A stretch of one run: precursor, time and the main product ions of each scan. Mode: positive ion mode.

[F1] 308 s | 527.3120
peakList <- data.frame(mass = c(527.3170, 357.1860, 211.1293, 381.2592, 382.2718, 169.0458, 212.1293, 358.1874, 209.0853, 380.3928, 187.0561, 263.1093, 175.0131, 203.0918, 242.1422, 312.6842, 373.2041, 297.1364, 329.1372, 160.0024, 213.0766, 305.1283, 331.1408, 92.9853, 153.1235, 465.2719, 335.1313, 383.2018, 192.0282, 203.0282, 221.0303, 116.9836, 178.9732, 395.1786, 129.0506, 355.2061),
  i = c(1000, 840, 795, 641, 231, 107, 103, 72, 69, 62, 57, 56, 54, 54, 54, 53, 53, 51, 51, 50, 50, 50, 48, 44, 44, 44, 42, 42, 41, 41, 41, 39, 39, 39, 38, 38))

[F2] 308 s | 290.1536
peakList <- data.frame(mass = c(288.1950, 175.0610, 245.1146, 147.0675, 172.0742, 146.0650, 189.0636, 188.0652, 174.0712, 171.0973, 148.0748, 187.0526),
  i = c(1000, 491, 106, 96, 56, 49, 45, 42, 35, 34, 31, 30))

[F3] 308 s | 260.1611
peakList <- data.frame(mass = c(260.1649, 175.0630, 147.0658, 186.0601, 176.0665, 146.0605, 258.1438, 188.0670, 160.0669, 189.0630, 242.1719, 148.0748, 162.0569),
  i = c(1000, 380, 146, 111, 109, 102, 102, 71, 58, 52, 46, 42, 42))

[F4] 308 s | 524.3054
peakList <- data.frame(mass = c(381.2600, 211.1318, 357.1903, 245.1057, 153.1245, 391.1660, 305.1263, 135.1158, 154.1312, 245.0371, 317.1223, 205.0860, 415.2397, 263.1141, 116.9863, 275.1550, 359.1049, 180.9999, 203.0918, 331.2054, 172.1411, 306.1364, 355.2199, 134.9899, 398.2311, 177.0052, 187.0283, 323.1451, 434.2526, 186.1296, 220.8409, 260.1708, 330.1293, 392.1685, 409.1691, 203.0191),
  i = c(1000, 792, 778, 288, 264, 260, 250, 236, 217, 217, 208, 203, 203, 198, 189, 179, 175, 170, 165, 165, 141, 141, 141, 137, 137, 132, 132, 132, 132, 123, 123, 123, 123, 123, 123, 118))

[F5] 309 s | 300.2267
peakList <- data.frame(mass = c(172.0756, 298.2202, 184.0762, 159.0651, 185.0847, 173.0808, 160.0632, 165.0977, 190.9961, 289.2671, 203.0918, 211.9523, 186.0650, 200.1052, 214.0787, 198.0995, 226.1198, 228.1371, 298.0160),
  i = c(1000, 750, 675, 502, 325, 215, 100, 93, 90, 87, 80, 80, 68, 68, 68, 64, 64, 64, 61))

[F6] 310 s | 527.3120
peakList <- data.frame(mass = c(211.1282, 381.2649, 357.1923, 382.2676, 169.0441, 212.1379, 153.0568, 313.1316, 301.1493, 203.0282, 187.0509, 265.0464, 415.2303, 277.0085, 230.1538, 245.1051, 279.1663, 332.1392, 429.2462, 229.1439, 281.1400, 193.1251, 391.1720, 116.9932, 295.1619, 399.8427, 166.0327, 253.1352, 276.1816, 399.2184, 140.9871, 210.0787, 237.0217, 383.2708, 467.3366, 85.0315),
  i = c(1000, 609, 546, 178, 99, 92, 88, 88, 70, 65, 63, 62, 60, 56, 55, 53, 53, 53, 53, 51, 51, 49, 49, 48, 48, 48, 46, 46, 46, 46, 44, 44, 44, 44, 44, 42))

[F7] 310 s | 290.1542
peakList <- data.frame(mass = c(288.1969, 175.0637, 188.0630, 176.0659, 189.0744, 245.1177, 287.1720, 167.0692, 227.0985, 263.1138, 209.0887, 204.1014),
  i = c(1000, 413, 74, 55, 43, 37, 37, 36, 36, 35, 34, 32))

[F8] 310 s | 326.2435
peakList <- data.frame(mass = c(326.2480, 324.2322, 172.0735, 198.0903, 159.0677, 173.0817, 160.0753, 184.0760, 199.0940, 185.0819, 168.0841, 210.0911, 183.0667, 187.1049, 161.0766, 211.0809, 296.2141, 108.0232, 195.2390, 200.1117, 186.0915, 196.0771, 177.0428, 191.0372, 169.1187, 190.0342, 146.0480, 94.0640, 241.0128, 217.2748, 95.0495, 206.0914, 212.1008, 308.2256),
  i = c(1000, 727, 680, 284, 239, 147, 131, 122, 105, 92, 59, 52, 49, 44, 39, 37, 35, 34, 34, 34, 31, 30, 29, 29, 28, 28, 27, 25, 25, 24, 24, 22, 22, 22))

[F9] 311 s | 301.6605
peakList <- data.frame(mass = c(159.0659, 186.0898, 172.0765, 158.0652, 192.0547, 143.0151, 202.0817, 184.0744, 82.0661, 185.0911, 230.1151, 203.0282, 213.2348, 228.1468, 174.0531, 299.2160, 188.9842, 263.1197),
  i = c(1000, 971, 943, 648, 620, 507, 422, 408, 380, 380, 380, 366, 366, 324, 310, 310, 282, 268))

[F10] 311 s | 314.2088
peakList <- data.frame(mass = c(245.1035, 227.0906, 263.1147, 175.0617, 188.0665, 174.0531, 184.0678, 204.1014, 98.0115, 176.0671, 246.1090, 183.0675, 146.0630, 209.0891, 124.9848, 159.0683, 160.0750, 200.0691, 129.0289, 189.0807, 199.0559, 203.0473, 296.2168, 128.9783, 133.0449, 142.9957, 249.0748, 264.1191, 148.0050, 94.0640, 219.0259, 185.0800, 282.1163, 71.0424, 109.0326, 163.0810),
  i = c(1000, 805, 761, 610, 591, 572, 428, 346, 302, 277, 270, 264, 258, 252, 245, 245, 245, 245, 233, 214, 214, 214, 214, 208, 201, 201, 201, 201, 189, 182, 182, 176, 176, 170, 170, 170))

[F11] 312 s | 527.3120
peakList <- data.frame(mass = c(357.1906, 381.2615, 358.1977, 211.1301, 382.2688, 373.2414, 129.0508, 123.0188, 169.0510, 269.0987, 185.0877, 213.1291, 245.0373, 187.0595, 269.2556, 98.9731, 209.0578, 227.1948, 349.1496, 412.2372, 241.1119, 290.1462, 217.1341, 273.1500, 185.0010, 193.1163, 365.1945),
  i = c(1000, 865, 403, 386, 270, 121, 107, 96, 90, 90, 85, 79, 79, 76, 73, 70, 70, 70, 70, 70, 65, 65, 62, 59, 56, 56, 54))

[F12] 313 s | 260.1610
peakList <- data.frame(mass = c(260.1642, 175.0617, 147.0656, 118.0644, 186.0540, 158.0573, 170.0651, 159.0649, 160.0671, 190.0988, 146.0611, 204.1015, 188.0696, 201.0623, 176.0520, 258.1764),
  i = c(1000, 978, 166, 137, 106, 82, 77, 68, 68, 68, 64, 62, 57, 49, 46, 46))

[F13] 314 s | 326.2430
peakList <- data.frame(mass = c(172.0717, 324.2344, 159.0669, 198.0926, 173.0753, 199.0967, 160.0726, 242.1523, 210.0970, 185.0899, 225.1051, 162.0571, 184.0752, 203.0011, 174.0449, 187.0876, 256.1768, 196.1041, 180.0455, 200.0963, 211.1088, 229.1397, 227.0987, 228.1469, 145.0116, 168.0760, 263.1095, 190.0285, 186.0950, 201.0804, 226.1104, 323.9577),
  i = c(1000, 797, 566, 522, 411, 343, 276, 246, 237, 227, 184, 169, 169, 169, 164, 155, 155, 150, 145, 145, 135, 131, 126, 126, 121, 106, 106, 101, 97, 97, 92, 63))

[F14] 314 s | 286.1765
peakList <- data.frame(mass = c(286.1789, 186.0551, 175.0638, 187.0614, 146.0622, 147.0683, 159.0686, 189.0720, 188.0720, 202.0812, 176.0658, 134.0511, 200.0669, 201.0713, 160.0348, 227.0987, 158.0573, 214.0829, 193.0809, 174.0533, 211.1273, 184.0745, 229.1301),
  i = c(1000, 617, 251, 159, 154, 131, 81, 81, 78, 73, 54, 51, 51, 51, 47, 46, 44, 41, 37, 35, 32, 28, 28))

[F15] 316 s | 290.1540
peakList <- data.frame(mass = c(288.1952, 175.0623, 245.1085, 188.0717, 147.0683, 215.1006, 263.1310, 203.0627, 246.0961, 189.0666, 209.0907, 223.1488, 269.1090, 167.0365, 146.9987, 176.0766, 227.0890, 264.1444, 271.1310),
  i = c(1000, 325, 131, 74, 70, 64, 53, 47, 46, 42, 39, 37, 34, 33, 32, 32, 31, 31, 31))

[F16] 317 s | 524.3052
peakList <- data.frame(mass = c(381.2585, 357.1864, 211.1294, 171.1373, 153.1246, 245.1042, 305.1214, 263.1183, 415.2400, 409.1757, 185.0095, 349.1490, 135.1159, 158.9968, 263.0404, 187.0555, 203.0225, 301.1301, 191.0205, 177.0057, 203.1010, 382.2601, 169.0511, 219.0166, 245.0349, 329.1258, 373.2243, 410.1561, 299.1255, 391.1758, 331.1384, 209.0762, 287.1133, 134.9973, 179.1013, 205.0861),
  i = c(1000, 933, 675, 432, 390, 258, 243, 228, 223, 198, 181, 176, 174, 169, 161, 154, 151, 151, 139, 131, 131, 124, 122, 122, 119, 119, 119, 119, 114, 114, 112, 109, 109, 102, 99, 99))

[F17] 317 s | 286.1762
peakList <- data.frame(mass = c(286.1802, 186.0527, 175.0623, 200.0669, 247.1295, 189.0719, 174.0502, 133.0860, 188.0740, 146.0580, 170.0484, 184.0691, 192.0659, 159.0686, 181.0944, 193.0720, 201.0993, 147.0728, 195.0343, 173.0372, 132.0439, 212.1102, 158.0653),
  i = c(1000, 692, 542, 137, 105, 86, 82, 70, 70, 68, 67, 67, 67, 57, 57, 57, 53, 51, 51, 49, 46, 46, 44))

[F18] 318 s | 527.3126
peakList <- data.frame(mass = c(527.3166, 381.2599, 357.1871, 211.1298, 187.0547, 382.2673, 415.2408, 409.1748, 358.1940, 317.1295, 245.1006, 263.1154, 287.1181, 203.0136, 397.2191, 185.0108, 433.2451, 335.1264, 227.0941, 269.1162, 98.9730, 263.0424, 221.1096, 219.0212, 140.9794, 209.0876, 212.1360, 391.1568, 169.0439, 299.1063, 158.9922, 410.1816, 173.0119, 482.1129, 271.1153, 424.2818),
  i = c(1000, 700, 575, 498, 125, 116, 82, 71, 67, 63, 59, 52, 50, 48, 43, 42, 35, 35, 33, 33, 33, 32, 32, 30, 30, 29, 29, 29, 28, 27, 26, 26, 25, 24, 24, 24))

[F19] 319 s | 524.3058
peakList <- data.frame(mass = c(381.2614, 211.1311, 357.1841, 263.0458, 287.1214, 317.1247, 209.0852, 203.0210, 305.1265, 245.0412, 227.1015, 397.2219, 246.1031, 177.0088, 158.9981, 169.0434, 264.1235, 167.0007, 153.1303, 329.1257, 409.1742, 358.1964, 416.2455, 85.0256, 221.0361, 391.1578, 496.8210, 331.1360, 187.0661, 136.1179, 210.0818, 300.1324, 96.0838, 201.0169, 249.1250, 232.2569),
  i = c(1000, 936, 924, 245, 240, 232, 208, 186, 183, 178, 175, 172, 167, 159, 156, 148, 148, 146, 143, 137, 132, 129, 129, 124, 124, 124, 124, 119, 116, 102, 102, 102, 100, 100, 100, 94))

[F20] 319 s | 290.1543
peakList <- data.frame(mass = c(288.1935, 175.0612, 263.1218, 176.0651, 188.0763, 203.0529, 245.1037, 189.0763, 146.0573, 147.0683, 124.9919, 287.1812, 258.1391, 209.1075, 221.0666, 246.1187, 190.0810, 162.0488, 240.1031, 272.1813, 119.0776, 135.1158, 185.0442, 227.1032, 187.0612, 231.1120),
  i = c(1000, 146, 112, 109, 96, 94, 88, 78, 73, 54, 53, 53, 49, 44, 44, 41, 37, 35, 35, 33, 32, 32, 32, 32, 31, 31))

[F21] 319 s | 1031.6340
peakList <- data.frame(mass = c(527.3182, 528.3149, 357.1830, 451.2896, 211.1297, 595.6999, 381.2528, 529.3314, 453.2783, 171.1473, 289.1478, 329.1718),
  i = c(1000, 248, 121, 73, 61, 53, 52, 51, 40, 32, 31, 31))

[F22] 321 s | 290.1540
peakList <- data.frame(mass = c(288.1931, 175.0637, 188.0665, 263.1208, 147.0632, 159.0685, 148.0707, 169.0524, 218.1024, 200.0601, 245.1098, 203.0555, 209.0893, 221.0588, 231.1412, 241.0623, 167.0692, 172.0658, 243.0755, 176.0603, 210.0911, 146.0650, 187.1223, 225.0189),
  i = c(1000, 214, 202, 83, 81, 81, 56, 56, 54, 52, 51, 49, 49, 49, 49, 49, 47, 42, 42, 39, 39, 34, 34, 34))

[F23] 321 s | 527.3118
peakList <- data.frame(mass = c(527.3140, 357.1905, 381.2614, 211.1319, 382.2676, 358.1876, 187.0598, 374.1653, 205.0039, 227.0889, 260.1606, 174.9963, 239.0377, 280.9691, 433.2968, 457.4543, 501.1068, 133.1007, 306.1253, 399.2820, 228.0890, 313.1353, 466.5239, 525.2628, 169.0524, 341.1207, 311.2545, 263.1300, 329.1214),
  i = c(1000, 534, 382, 159, 155, 138, 135, 80, 77, 77, 77, 72, 68, 65, 63, 63, 60, 58, 58, 58, 56, 53, 53, 53, 51, 51, 48, 46, 46))

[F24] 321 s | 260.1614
peakList <- data.frame(mass = c(260.1634, 175.0646, 147.0682, 188.0727, 174.0531, 186.0544, 176.0772, 146.0573, 187.0613, 252.9730, 214.1573, 133.0492, 244.0703, 145.0038, 189.0806, 200.1052, 159.0685),
  i = c(1000, 417, 195, 130, 83, 79, 67, 62, 55, 37, 36, 32, 30, 29, 28, 28, 23))

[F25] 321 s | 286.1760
peakList <- data.frame(mass = c(175.0621, 186.0544, 188.0676, 147.0682, 187.0580, 176.0603, 189.0758, 174.0582, 244.1400, 192.0812, 228.1468, 151.1309, 130.0664, 272.2025, 284.2138, 158.0572, 184.0830, 214.0827, 216.0770, 77.0412, 202.0848, 230.1151, 132.0805, 173.0790, 200.0689),
  i = c(1000, 856, 183, 160, 157, 137, 137, 134, 116, 82, 80, 75, 70, 70, 70, 62, 62, 62, 62, 59, 57, 57, 54, 52, 49))

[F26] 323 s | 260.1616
peakList <- data.frame(mass = c(260.1638, 175.0674, 176.0621, 186.0514, 146.0650, 147.0667, 162.0569, 148.0748, 187.0962, 214.1293, 242.1620, 93.0529, 156.0761, 198.0995, 118.0712, 174.0616, 258.1596, 103.0536, 190.0835, 207.0533, 183.0639, 236.9334, 188.0649),
  i = c(1000, 300, 98, 93, 77, 65, 49, 36, 36, 34, 34, 33, 33, 33, 31, 31, 31, 29, 28, 24, 22, 22, 20))

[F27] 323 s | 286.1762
peakList <- data.frame(mass = c(286.1773, 175.0610, 186.0568, 147.0618, 188.0762, 146.0496, 198.0905, 176.0688, 162.0517, 169.0855, 182.0563, 230.9184, 200.0742, 249.1413, 130.0664, 194.0918, 202.0883, 170.0899, 247.1370, 161.0442, 243.1450, 174.0587, 190.0811, 281.7924),
  i = c(1000, 536, 509, 337, 240, 189, 166, 151, 112, 112, 112, 104, 101, 98, 95, 95, 92, 80, 74, 71, 65, 62, 59, 56))

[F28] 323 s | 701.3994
peakList <- data.frame(mass = c(701.4096, 409.2923, 315.1049, 503.2415, 531.2841, 316.1056, 333.1154, 504.2449, 317.1111, 410.2903, 555.3533, 263.0505, 171.0590, 305.1335, 418.9681, 497.8161, 241.1117, 295.3262, 189.0105, 191.0226, 289.1371, 532.2880, 211.1444, 374.1406, 629.1699, 170.9973, 291.1566, 334.1286, 623.9526, 187.0613, 410.1644, 419.2055, 129.0579, 445.9664, 485.2392, 95.0557),
  i = c(1000, 952, 482, 227, 222, 171, 151, 148, 135, 133, 130, 115, 99, 97, 89, 87, 84, 84, 82, 82, 82, 77, 74, 74, 74, 69, 69, 69, 69, 66, 66, 66, 64, 64, 64, 61))

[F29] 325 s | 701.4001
peakList <- data.frame(mass = c(701.4076, 409.2888, 315.1038, 555.3428, 410.2917, 503.2469, 316.1077, 211.1288, 333.1183, 245.0293, 169.0452, 531.2784, 391.1685, 556.3541, 203.0229, 71.0458, 263.1086, 323.1391, 504.2567, 255.1262, 538.2103, 357.2177, 443.2728, 245.1100, 317.1201, 177.0056, 129.0576, 589.3259, 373.1539, 411.3022, 222.0260, 69.0684, 130.0588, 226.0330, 163.1457, 185.0165),
  i = c(1000, 629, 627, 222, 195, 184, 168, 150, 144, 117, 92, 83, 80, 79, 77, 74, 70, 70, 63, 61, 58, 57, 57, 52, 52, 51, 50, 50, 48, 48, 44, 43, 43, 43, 41, 41))

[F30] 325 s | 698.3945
peakList <- data.frame(mass = c(409.2899, 315.1041, 503.2461, 185.0091, 129.0503, 555.3510, 537.2205, 85.0254, 269.1082, 245.0289, 331.1367, 376.1644, 169.0520, 181.1573, 130.0573, 203.0233, 263.0334, 173.0115, 240.0764, 176.9999, 311.2874, 187.0368, 209.0294, 295.6761, 111.0506, 171.1302, 211.1258, 257.0234, 318.1171, 316.1080, 213.1084, 485.2238, 233.0244, 281.1179, 298.1583, 391.0802),
  i = c(1000, 778, 474, 456, 428, 264, 255, 228, 182, 179, 179, 176, 158, 158, 155, 143, 143, 131, 119, 112, 112, 109, 109, 109, 106, 106, 106, 106, 103, 100, 97, 97, 94, 94, 94, 94))

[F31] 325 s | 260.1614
peakList <- data.frame(mass = c(260.1625, 175.0590, 147.0638, 189.0750, 188.0714, 258.1390, 162.0515, 104.0457, 176.0599, 205.0490, 187.0957, 204.1464, 202.0933, 133.0562, 159.0762, 161.0357),
  i = c(1000, 310, 135, 71, 63, 61, 58, 51, 48, 46, 44, 41, 36, 35, 31, 31))

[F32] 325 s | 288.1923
peakList <- data.frame(mass = c(288.1955, 286.1828, 186.0549, 175.0617, 146.0545, 188.0716, 147.0619, 187.0521, 202.0863, 184.0587, 189.0626, 200.0686, 214.0915, 159.0681, 162.0565, 268.1993, 199.0601, 160.0746, 176.0659),
  i = c(1000, 445, 216, 214, 109, 106, 90, 60, 58, 43, 35, 33, 32, 26, 22, 21, 20, 18, 16))

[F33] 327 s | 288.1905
peakList <- data.frame(mass = c(288.1927, 175.0624, 186.0546, 286.1821, 201.0724, 147.0667, 159.0621, 176.0663, 174.0585, 187.0550, 161.0439, 188.0680, 133.0416, 148.0646, 131.0639, 146.0612, 200.0693, 142.0332, 271.1828, 242.1318, 104.0457, 191.0839, 132.0802, 211.1546, 202.0811, 203.0823),
  i = c(1000, 701, 515, 458, 162, 117, 103, 103, 97, 87, 77, 75, 73, 67, 63, 63, 63, 61, 59, 57, 53, 53, 51, 48, 42, 42))

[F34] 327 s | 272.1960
peakList <- data.frame(mass = c(272.1994, 270.1825, 159.0716, 172.0725, 185.0842, 175.0598, 183.0981, 92.0471, 147.0679, 200.1092, 184.0694, 186.0675, 160.0747, 169.0852, 198.0812, 173.0703, 177.9936),
  i = c(1000, 296, 259, 202, 187, 165, 135, 131, 127, 116, 109, 105, 97, 86, 86, 79, 71))

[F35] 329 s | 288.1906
peakList <- data.frame(mass = c(186.0524, 286.1802, 175.0615, 188.0685, 187.0600, 147.0694, 176.0706, 172.0740, 202.0850, 159.0654, 174.0559, 148.0682, 93.0590, 189.0919, 192.0634, 118.0711, 157.0490, 216.0643, 177.0681, 146.0572, 219.0352, 268.1058, 183.0724, 173.0789, 201.0710, 200.0647, 190.0809, 198.0842),
  i = c(1000, 958, 949, 543, 294, 266, 249, 180, 166, 140, 126, 123, 114, 109, 89, 86, 83, 83, 80, 77, 77, 77, 74, 69, 69, 60, 57, 43))

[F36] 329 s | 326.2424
peakList <- data.frame(mass = c(326.2465, 159.0638, 185.0767, 184.0720, 235.0956, 172.0533, 227.0922, 199.0656, 233.0929, 93.0651, 158.0651, 124.9847, 186.0947, 293.1610, 179.0157, 259.0511, 168.0757, 193.0540, 228.1369, 151.0446, 271.1411, 305.1221, 173.0816, 190.0370, 200.1050, 189.0892, 315.0328, 231.1004, 253.1359, 324.2290, 255.1469, 264.1129, 214.0732, 217.0304, 237.1098, 289.1608),
  i = c(1000, 272, 214, 176, 93, 91, 88, 86, 83, 81, 81, 78, 76, 76, 71, 71, 65, 65, 65, 63, 63, 63, 60, 60, 60, 58, 58, 55, 55, 55, 53, 53, 50, 50, 48, 48))

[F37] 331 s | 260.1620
peakList <- data.frame(mass = c(260.1648, 175.0629, 188.0689, 146.0628, 147.0679, 186.0497, 176.0684, 187.0958, 154.9946, 206.8878, 200.0687, 158.0569, 245.1065, 84.9608, 202.0795, 251.8079, 191.0838, 201.0888),
  i = c(1000, 616, 146, 120, 115, 91, 57, 49, 47, 47, 45, 42, 42, 40, 40, 40, 37, 34))

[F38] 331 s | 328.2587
peakList <- data.frame(mass = c(328.2598, 326.2481, 172.0703, 85.0254, 185.0863, 184.0682, 245.1065, 159.0707, 173.0786, 325.2336, 249.1044, 163.0155, 231.1310, 200.9984, 160.0666, 186.0900, 322.0859, 203.0744, 228.1366, 170.9969, 256.1658, 101.0572, 200.1138, 175.0296, 189.0714, 292.1465, 165.0892, 198.0901, 311.2650, 167.0441, 174.0864, 179.0240, 180.0489, 192.0278, 221.1057, 227.0981),
  i = c(1000, 783, 152, 127, 126, 113, 91, 80, 67, 60, 59, 57, 57, 56, 51, 51, 51, 47, 47, 46, 46, 44, 44, 42, 42, 42, 41, 41, 41, 39, 38, 38, 38, 38, 38, 38))

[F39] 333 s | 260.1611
peakList <- data.frame(mass = c(260.1628, 175.0611, 188.0708, 186.0560, 147.0663, 176.0634, 189.0769, 148.0669, 174.0614, 146.0533, 184.1088, 200.1141, 159.0764, 181.1027, 187.0612, 120.0812, 198.0904, 162.0487, 222.1214, 228.1370, 177.8918, 258.1396),
  i = c(1000, 587, 140, 103, 94, 67, 67, 56, 50, 49, 44, 44, 39, 39, 39, 34, 34, 33, 30, 30, 29, 21))

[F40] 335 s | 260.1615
peakList <- data.frame(mass = c(260.1653, 175.0605, 188.0692, 147.0636, 158.0572, 176.0688, 205.1500, 159.0651, 115.0571, 200.0692, 258.1459, 185.0789, 146.0650, 189.0767, 245.1270, 235.0924, 153.0726, 186.0542, 175.1784),
  i = c(1000, 601, 174, 127, 125, 118, 94, 80, 67, 65, 65, 62, 60, 56, 56, 51, 42, 42, 38))

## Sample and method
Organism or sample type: Pseudomonas aeruginosa
Acquired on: microTOF LC
Preparation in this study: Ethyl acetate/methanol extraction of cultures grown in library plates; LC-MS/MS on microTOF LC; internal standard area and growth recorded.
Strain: PA14
Extract: ethyl acetate/methanol
Genotype: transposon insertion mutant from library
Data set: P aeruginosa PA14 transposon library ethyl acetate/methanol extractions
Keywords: proteomics
